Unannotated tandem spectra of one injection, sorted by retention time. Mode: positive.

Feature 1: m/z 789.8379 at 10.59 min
strong (>30%): 789.8381
weak (<5%): 418.2414 447.2809 460.2819 563.3532 648.7502 696.7765 697.1150 697.4570 697.7882 698.4088 712.1187 741.1474 741.4717 745.4728 745.8116 746.1475 787.5146

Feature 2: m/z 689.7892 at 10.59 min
strong (>30%): 117.0871 361.2071 389.2377 395.2383 409.2535 424.2573 453.2787 477.2878 482.3014 648.0892 648.4211
medium (5-30%): 380.2311 419.2478 438.2726 447.2775 467.2900 489.3059 648.7591

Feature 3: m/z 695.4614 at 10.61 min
strong (>30%): 117.0868 361.2068 389.2374 419.2450 438.2713 447.2787 467.2890 477.2852 496.3071 505.3152 621.3964 648.0832 648.4168 648.7510 651.4063 679.4340 693.1827 693.4236

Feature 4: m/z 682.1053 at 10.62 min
strong (>30%): 682.1049
weak (<5%): 108.0821 115.0720 117.0880 157.1155 175.1273 373.2211 389.2389 431.2624 433.2623 438.2702 447.2763 518.3206 662.7601 665.4214 678.6644 679.1718 679.4292

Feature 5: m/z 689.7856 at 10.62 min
strong (>30%): 117.0856 175.1264 331.1967 351.2131 366.2196 380.2300 389.2358 409.2497 419.2444 424.2563 438.2690 447.2774 453.2756 482.2990 511.3174 540.8439 648.0793 648.4153

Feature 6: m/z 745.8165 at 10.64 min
strong (>30%): 745.8184
medium (5-30%): 697.1212
weak (<5%): 117.0859 361.2073 380.2339 395.2396 410.7433 419.2459 424.2613 482.7986 491.3045 504.3185 555.3441 696.7847 697.4534 697.7809 698.1176 726.4753

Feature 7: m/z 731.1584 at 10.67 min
strong (>30%): 731.1586
medium (5-30%): 682.4611 682.7977
weak (<5%): 388.2398 405.2425 419.2633 446.2743 467.3141 505.3272 511.3280 540.3422 637.4099 682.1235 683.1250 683.4627 711.4714 711.8035 712.4877

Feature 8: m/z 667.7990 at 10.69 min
strong (>30%): 667.7990
weak (<5%): 115.0774 117.0921 233.1785 351.2292 389.2564 409.2749 438.2917 439.2953 447.3000 467.3157 487.3289 496.3359 505.3406 621.4229 648.1158 648.4500 666.2027

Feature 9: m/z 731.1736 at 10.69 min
strong (>30%): 731.1736
medium (5-30%): 682.1381 682.4769
weak (<5%): 388.2531 431.2781 433.2769 446.2844 453.8091 463.2973 467.8168 475.8107 505.3435 533.3502 682.8079 683.1431 683.4796 695.4685 711.4839

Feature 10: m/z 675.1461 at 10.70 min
strong (>30%): 175.1340 371.2441 373.2385 389.2561 402.2624 402.7634 409.2718 431.2836 431.7884 433.2852 438.2917 447.2998 460.3069 460.8101 467.3168 489.3274 496.3385 505.3429

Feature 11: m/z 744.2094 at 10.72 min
strong (>30%): 380.2649 381.2426 389.2678 409.2756 438.3023 439.2892 468.3127 497.3331 505.3535 526.3581 563.3895 621.4373 667.8037 697.1645 740.5167 740.8493 741.1821 741.5173

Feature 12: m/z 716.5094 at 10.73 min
strong (>30%): 716.5107
medium (5-30%): 667.4775 667.8085 668.1443 696.8279 697.1517 697.4937
weak (<5%): 87.0482 99.0857 233.1774 361.2318 389.2605 395.7722 424.2864 447.3076 668.4796 668.8062 681.9688

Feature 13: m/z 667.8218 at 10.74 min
strong (>30%): 667.8222
weak (<5%): 117.0960 331.2264 380.2632 389.2681 409.2862 409.7846 438.3080 438.8101 447.3136 467.3289 467.8333 496.3557 505.3565 525.3751 563.4031 564.4039 621.4468

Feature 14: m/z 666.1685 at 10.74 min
strong (>30%): 117.0957 175.1423 313.2130 380.2645 389.2694 409.2858 409.7881 438.3091 438.8104 447.3153 467.3311 496.3520 496.8558 505.3589 525.8757 554.3988 563.4037 621.4491

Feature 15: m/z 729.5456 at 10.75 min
strong (>30%): 446.3040 475.3281 505.3604 682.1599 682.4969 682.8287 683.1684
medium (5-30%): 117.0969 359.2390 389.2704 405.2673 438.3117 447.3148 533.3711 562.3934 563.4015 621.4478 679.4913

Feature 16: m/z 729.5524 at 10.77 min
strong (>30%): 117.0979 359.2405 389.2739 409.2891 438.3138 447.3159 460.3233 467.3406 475.3327 504.3585 504.8605 620.4476 679.5029 682.1695 682.5033 682.8376 683.1713 726.5338

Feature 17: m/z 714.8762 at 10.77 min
strong (>30%): 667.4915 667.8263 668.1628 668.4931
medium (5-30%): 117.0956 175.1425 380.2688 389.2730 395.2740 424.2928 438.3070 447.3191 453.3189 453.8240 482.3438 679.5013 711.5207 711.8481

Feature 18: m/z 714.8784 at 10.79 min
strong (>30%): 667.4960 667.8287 668.1590
medium (5-30%): 395.2735 395.7782 424.2980 438.3111 447.3247 453.3250 453.8241 482.3462 482.8419 496.3618 511.3629 668.4966 668.8309 709.5139 711.8612

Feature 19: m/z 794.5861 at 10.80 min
strong (>30%): 794.5863
medium (5-30%): 746.2197
weak (<5%): 363.2234 367.2454 409.2835 447.3179 505.3698 599.9234 682.1614 682.8488 716.1885 716.5380 716.8635 730.8770 731.2047 745.5552 745.8822 746.8748

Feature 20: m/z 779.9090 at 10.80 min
strong (>30%): 779.9095
medium (5-30%): 668.1663 730.8656 731.2074 731.5457 732.2231
weak (<5%): 402.2890 447.3224 482.3415 576.9152 584.9316 667.4959 667.8329 668.5002 709.5202 716.1956 716.5234 731.8731

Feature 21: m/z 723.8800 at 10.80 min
strong (>30%): 533.3755 667.4961 667.8282 668.1637 668.4982 701.5196 701.8508 721.8569
medium (5-30%): 359.2447 379.2567 389.2745 405.2704 446.3102 447.3178 467.3353 475.3368 496.3582 562.8996

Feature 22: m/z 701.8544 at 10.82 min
strong (>30%): 701.8554
medium (5-30%): 682.1705
weak (<5%): 115.0812 117.0978 158.9760 364.2553 375.2636 433.3037 438.3124 460.8268 489.3492 491.3456 505.3658 518.3732 621.4492 667.8327 682.5047 682.8363

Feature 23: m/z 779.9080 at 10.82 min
strong (>30%): 779.9077
medium (5-30%): 731.2035 731.5381
weak (<5%): 99.0868 215.1579 431.3026 439.3000 468.3284 511.3647 563.4072 667.5000 667.8284 668.1622 668.4887 716.1986 730.8724 731.8824 732.2134

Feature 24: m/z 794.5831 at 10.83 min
strong (>30%): 794.5851
weak (<5%): 117.0970 403.2804 425.2925 483.8460 570.3921 606.4286 667.8280 682.1812 682.4966 701.5084 702.1942 716.5239 731.2144 737.5402 745.5560 746.2048 746.8865

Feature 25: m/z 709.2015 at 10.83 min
strong (>30%): 313.2149 424.2976 438.3133 447.3211 453.3181 453.8226 460.3249 467.3398 482.3503 482.8439 667.4961 667.8277 668.1621
medium (5-30%): 117.0974 395.2758 395.7730 409.2918 424.7993

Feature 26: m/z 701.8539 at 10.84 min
strong (>30%): 701.8546
weak (<5%): 115.0826 117.0974 175.1410 380.2668 389.2722 402.2859 409.2891 431.3065 438.3181 460.3230 489.3564 491.3479 518.3826 563.4116 607.4328 665.4874 682.5031

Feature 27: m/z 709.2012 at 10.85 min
strong (>30%): 117.0989 361.2413 395.2726 409.2917 424.3000 453.3231 467.3351 482.3451 496.3524 667.4921 667.8282 668.1672
medium (5-30%): 328.2251 371.2620 419.2847 477.3310 679.5036 706.8499

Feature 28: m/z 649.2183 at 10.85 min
strong (>30%): 649.2160
medium (5-30%): 144.0880 244.1835 322.2024 374.2600 388.2601 389.2765 429.2961 433.2816 496.8507 505.3504 511.8618 513.3698 524.3419 540.3939 595.3927 613.9541 647.4678

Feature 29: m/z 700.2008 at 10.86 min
strong (>30%): 313.2168 373.2597 375.2558 402.2888 431.3075 433.3041 447.3216 467.3364 489.3507 491.3448 505.3671 525.3854 563.4120 665.4815 679.5044 697.0076 697.1884 697.5071

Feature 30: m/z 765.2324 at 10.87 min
strong (>30%): 765.2336
medium (5-30%): 716.1927 716.5377 716.8694
weak (<5%): 117.0983 157.1142 315.2143 391.2548 395.2737 410.2860 419.2814 438.3204 439.3047 701.8581 717.1995 717.5405 737.5416 753.5402

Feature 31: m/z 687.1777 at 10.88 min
strong (>30%): 687.1800
medium (5-30%): 667.4937 667.8273
weak (<5%): 117.0981 175.1435 186.1356 380.2667 389.2767 409.2920 447.3172 467.3353 467.8368 505.3649 583.9428 621.4546 668.1672 679.5056 683.1659

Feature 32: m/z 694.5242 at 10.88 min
strong (>30%): 117.0982 313.2199 373.2577 375.2633 389.2775 409.2904 431.3074 433.3035 438.3151 447.3205 460.3329 467.3423 489.3523 491.3496 518.3758 525.3790 576.4188 668.1671

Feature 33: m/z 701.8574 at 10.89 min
strong (>30%): 701.8577
weak (<5%): 175.1432 375.2528 389.2758 402.2797 409.2922 431.3042 433.3038 438.3125 447.3221 460.3285 489.3476 491.3537 496.3593 518.3783 549.3954 563.4139 621.4561

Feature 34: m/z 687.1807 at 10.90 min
strong (>30%): 687.1802
weak (<5%): 117.0990 380.7740 389.2767 409.2948 438.3132 447.3198 467.3394 467.8370 496.3608 505.3662 554.4036 563.4137 667.4971 667.8279 668.1634 679.4998 685.4937

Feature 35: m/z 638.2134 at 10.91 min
strong (>30%): 638.2139
medium (5-30%): 117.0974 158.9739 303.1941 307.2086 394.2354 417.7875 426.9723 474.6926 489.3423 493.3370 511.3646 519.3637 523.0154 533.8760 563.4833 569.4120 629.7907

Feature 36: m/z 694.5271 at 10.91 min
strong (>30%): 117.0969 373.2619 375.2587 380.2711 402.2843 402.7863 409.2951 431.3081 438.3156 438.8145 460.3276 466.3271 467.3387 489.3504 491.3475 496.8639 518.3761 692.5045

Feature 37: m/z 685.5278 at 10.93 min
strong (>30%): 313.2166 351.7560 371.2650 389.2747 409.2925 409.7927 438.3181 447.3237 467.3386 467.8404 496.3626 505.3633 525.3859 563.4122 621.4596 679.5019 682.5056 682.8436

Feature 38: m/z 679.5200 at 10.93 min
strong (>30%): 117.0981 233.1881 351.2448 380.2679 389.2750 409.2915 409.7965 438.3172 438.8163 447.3232 467.3393 467.8401 496.3604 496.8624 505.3674 525.3806 583.4273
medium (5-30%): 525.8889

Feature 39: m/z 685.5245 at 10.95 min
strong (>30%): 175.1450 313.2166 331.2284 380.2708 389.2768 409.2920 409.7941 438.3147 438.8151 447.3212 467.3395 496.3621 496.8647 505.3687 525.3845 563.4114 679.5026 682.5042

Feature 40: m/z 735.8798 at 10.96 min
strong (>30%): 735.8806
medium (5-30%): 686.8433 687.1780 687.5123 687.8471
weak (<5%): 108.0915 117.0994 395.2734 424.2990 438.8164 453.3242 482.3446 540.3824 667.4932 688.1749 709.5230 716.1960 716.5262

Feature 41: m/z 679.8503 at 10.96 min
strong (>30%): 117.0999 313.2170 331.2278 351.2447 380.2689 380.7713 389.2755 409.2926 409.7976 438.3140 438.8198 447.3232 467.3380 467.8386 496.3597 496.8632 505.3632 525.3839

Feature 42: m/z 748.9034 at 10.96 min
strong (>30%): 701.5195 701.8569 702.1909 702.5214
medium (5-30%): 117.0986 157.1091 375.2520 379.2509 405.2700 438.3158 446.3190 467.3407 475.8338 496.3572 504.3573 504.8613 591.9302 702.8563

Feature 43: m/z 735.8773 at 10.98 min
strong (>30%): 735.8788
medium (5-30%): 686.8400 687.1787 687.5090 687.8464
weak (<5%): 186.1342 331.2294 380.2719 395.2743 419.2849 438.3121 482.3395 496.3538 621.4573 679.4985 688.1809 688.5179 733.5185

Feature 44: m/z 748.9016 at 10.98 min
strong (>30%): 701.5154 701.8517 702.1880
medium (5-30%): 359.2427 388.2642 389.2741 409.2907 417.2901 438.3119 446.3123 447.3171 475.3328 547.3915 563.4100 591.4221 621.4520 702.5251 737.5478

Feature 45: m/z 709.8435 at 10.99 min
strong (>30%): 686.8425 687.1765 687.5110 687.8436
medium (5-30%): 687.0843 687.5845 688.1789 706.8474 707.5015 707.7591 708.0063
weak (<5%): 674.7308 687.0075 687.2800 687.4468 688.5091 694.1772 706.5186

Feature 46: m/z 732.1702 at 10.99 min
strong (>30%): 686.8439 687.1769 687.5117 687.8472
medium (5-30%): 117.0976 380.2714 389.2706 395.2690 424.3007 447.3208 453.3245 477.3274 482.3434 482.8441 505.3639 511.3573 688.1861 688.5245

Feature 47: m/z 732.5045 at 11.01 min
strong (>30%): 686.8411 687.1773 687.5118
medium (5-30%): 389.2742 409.2938 419.2849 424.2986 424.7986 438.3170 453.8241 482.3395 505.3655 511.3679 540.8851 679.4998 687.8473 688.1823 730.8694

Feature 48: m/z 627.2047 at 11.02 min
strong (>30%): 402.2835 438.3053 448.3291 624.4183 627.2039
medium (5-30%): 161.1361 221.0123 221.1563 349.2041 389.2670 446.3193 467.3357 505.3677 576.4089 596.0179 603.4620 624.8035 625.3419

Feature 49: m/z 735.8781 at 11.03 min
strong (>30%): 735.8788
medium (5-30%): 687.1770 687.5124
weak (<5%): 380.2651 389.2730 395.2742 409.2890 424.7940 438.3141 453.3180 467.3337 496.3615 525.8892 686.8386 687.8403 688.1826 733.2777 733.5129

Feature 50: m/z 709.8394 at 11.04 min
strong (>30%): 686.8423 687.1763 687.5100
medium (5-30%): 674.9777 687.8442 688.1805 706.1979 706.5258 706.8587 707.1926 707.7623 708.0039
weak (<5%): 175.1410 467.8310 667.4854 686.1418 688.5164 708.2576

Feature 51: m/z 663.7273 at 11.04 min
strong (>30%): 663.7317
medium (5-30%): 99.0853 403.2771 407.2872 425.2815 446.3042 447.3254 460.3294 475.8302 503.8463 513.3691 536.7230 563.4051 563.9055 570.3959 619.4255 619.4631 660.5631

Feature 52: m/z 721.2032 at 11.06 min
strong (>30%): 721.2032
weak (<5%): 175.1430 409.2904 431.3032 438.3113 438.8212 447.3197 467.8441 489.8549 518.3670 547.8950 621.4556 686.2360 701.5220 701.8572 702.1992 717.8900 719.0120

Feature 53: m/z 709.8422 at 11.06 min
strong (>30%): 686.8445 687.1782 687.5121 687.8452
medium (5-30%): 467.3324 686.4827 688.1763 688.5179 706.1876 706.5264 706.8601 707.1901 707.5204 707.7434
weak (<5%): 373.2549 687.6107 705.8564 707.8538

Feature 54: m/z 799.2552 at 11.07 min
strong (>30%): 799.2560
medium (5-30%): 686.8406 687.1800 687.5185 750.5549 750.8879 751.2331
weak (<5%): 115.0814 380.2685 467.3334 504.3533 635.4526 705.5115 706.5257 735.5497 735.8815 750.2210 751.9009

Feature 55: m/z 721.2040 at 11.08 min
strong (>30%): 721.2045
weak (<5%): 380.2703 380.7674 389.2742 402.2811 409.2936 431.3000 433.2997 438.3110 447.3223 460.3315 489.3451 496.3586 496.8624 679.4988 701.5184 701.8560 702.1943

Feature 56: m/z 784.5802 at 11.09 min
strong (>30%): 784.5837
medium (5-30%): 686.8418 687.1865 735.5447 735.8776 736.2124 736.5453 736.8834
weak (<5%): 186.1389 417.2889 424.2986 447.3139 482.3470 497.3577 547.3959 720.8591 735.6979 742.8790

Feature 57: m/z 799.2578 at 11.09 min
strong (>30%): 799.2557
medium (5-30%): 438.3076 686.8438 735.5547 735.8751 750.2256 750.5601 750.8893
weak (<5%): 314.2241 431.3054 438.8136 467.3345 475.3245 563.4252 687.5078 721.1968 725.5013 751.2195

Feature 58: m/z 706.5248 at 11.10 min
strong (>30%): 706.5276
medium (5-30%): 686.8427 687.1775 687.5110 687.8452
weak (<5%): 87.0478 233.1890 244.1827 379.2552 380.7669 409.2990 438.3131 467.3387 496.3583 505.3611 563.4136 688.1873 702.8768

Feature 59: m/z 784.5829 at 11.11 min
strong (>30%): 784.5840
medium (5-30%): 735.5530 735.8878 736.2202
weak (<5%): 175.1474 194.1367 215.1560 371.2757 447.3163 482.3381 526.8972 648.4857 687.1689 687.5265 735.0520 736.5523 736.8903 765.2338

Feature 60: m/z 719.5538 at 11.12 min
strong (>30%): 186.1339 331.2319 351.2513 380.2725 402.2856 409.2920 433.3089 438.3184 447.3232 460.3283 460.8306 467.3402 491.3474 496.3594 505.3653 518.3849 547.3935 679.5081

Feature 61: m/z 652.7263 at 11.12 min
strong (>30%): 652.7252
medium (5-30%): 366.2555 388.2682 460.3274 490.3375 518.3710 526.3802
weak (<5%): 216.1516 308.2383 328.2201 372.2506 389.2625 431.3137 569.4082 604.8831 627.4445 648.9539 649.6699

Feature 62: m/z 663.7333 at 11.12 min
strong (>30%): 663.7332
medium (5-30%): 117.0997 221.0168 255.1751 299.2061 373.2588 395.2765 396.7614 409.2960 431.3197 438.8219 447.3237 476.3321 526.3998 540.8935 588.4117 598.4293 642.2357

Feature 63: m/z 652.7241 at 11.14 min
strong (>30%): 652.7263
medium (5-30%): 107.9760 156.0697 166.1007 319.8782 401.2654 410.2799 425.2914 438.2898 446.3123 467.3321 482.8384 518.8818 525.1364 525.3925 605.7920 650.2263 650.7758

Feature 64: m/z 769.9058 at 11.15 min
strong (>30%): 769.9064
medium (5-30%): 720.8680 721.2069 721.5358
weak (<5%): 117.0974 175.1409 233.1921 389.2725 419.2864 431.8109 438.3244 489.3514 511.3693 721.0600 721.8694 722.2046 750.2225 750.5534

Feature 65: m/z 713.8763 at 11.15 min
strong (>30%): 117.0982 186.1370 402.2812 409.2918 431.3060 433.3022 438.3111 447.3301 460.3257 467.8386 489.3509 496.3607 518.3731 687.5109 711.0168 711.2580 711.5116 711.7658

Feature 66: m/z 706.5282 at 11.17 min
strong (>30%): 706.5287
weak (<5%): 371.2624 380.2667 389.2757 409.2909 438.3156 447.3191 467.3357 467.8485 496.3628 505.3671 525.3781 554.4061 563.4110 621.4584 679.4999 686.8466 687.1812

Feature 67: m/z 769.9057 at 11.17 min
strong (>30%): 769.9039
medium (5-30%): 720.8647 721.2026 721.5413 721.8702
weak (<5%): 108.0915 233.1919 315.2129 417.7992 424.2972 467.3311 475.3334 496.8654 563.4070 706.5214 721.9778 722.2072 737.5433

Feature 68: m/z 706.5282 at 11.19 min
strong (>30%): 706.5294
weak (<5%): 117.0997 186.1358 351.2455 389.2773 409.2909 438.3180 438.8173 447.3203 467.3368 467.8408 496.3610 505.3665 554.4072 563.4114 621.4557 679.5078 686.8456

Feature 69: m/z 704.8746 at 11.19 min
strong (>30%): 351.2474 380.7714 389.2741 409.2897 437.3055 438.3143 438.8175 447.3211 467.3366 467.8403 496.3588 505.3626 525.3794 554.9070 563.4139 621.4595 679.5023 701.8506

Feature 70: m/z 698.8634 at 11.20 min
strong (>30%): 117.0982 313.2218 342.2433 351.2476 380.2679 389.2758 409.2896 409.7960 429.3057 438.3146 438.8184 447.3199 467.3331 496.3595 496.8639 525.3824 554.4100 621.4679

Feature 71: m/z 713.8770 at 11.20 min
strong (>30%): 117.0977 380.2650 402.7850 409.2901 431.3067 438.3120 438.8117 447.3216 467.3295 491.3508 496.8640 518.8774 711.0187 711.2614 711.5141 711.7629 711.8539 712.2001

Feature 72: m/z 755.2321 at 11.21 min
strong (>30%): 755.2316
medium (5-30%): 117.0987 706.2002 706.5317 706.8633 707.1997 707.5281
weak (<5%): 447.3233 454.3263 496.3633 505.3601 511.8773 569.4250 651.4727 656.4871 706.4648 707.8759 735.8893

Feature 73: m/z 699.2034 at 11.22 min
strong (>30%): 117.0981 175.1428 313.2177 351.2488 380.2688 389.2775 409.2938 438.3179 438.8160 447.3212 467.3408 467.8458 496.3621 505.3692 525.3842
medium (5-30%): 390.2780 554.4073 679.5046

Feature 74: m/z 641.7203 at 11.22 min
strong (>30%): 641.7173
medium (5-30%): 133.0968 303.1587 316.1208 357.2531 368.9242 373.2512 375.2610 380.2554 409.2870 419.3385 440.2078 447.3141 460.3001 461.8315 601.7051 634.0306 639.4412

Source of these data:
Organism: Mus musculus
Mass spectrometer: maXis
Time: day of treatment: d2
Method: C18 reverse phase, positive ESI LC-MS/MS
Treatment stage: Treatment
Material: feces
Treatment: GOS in drinking water
Tags: Metabolomics
Repository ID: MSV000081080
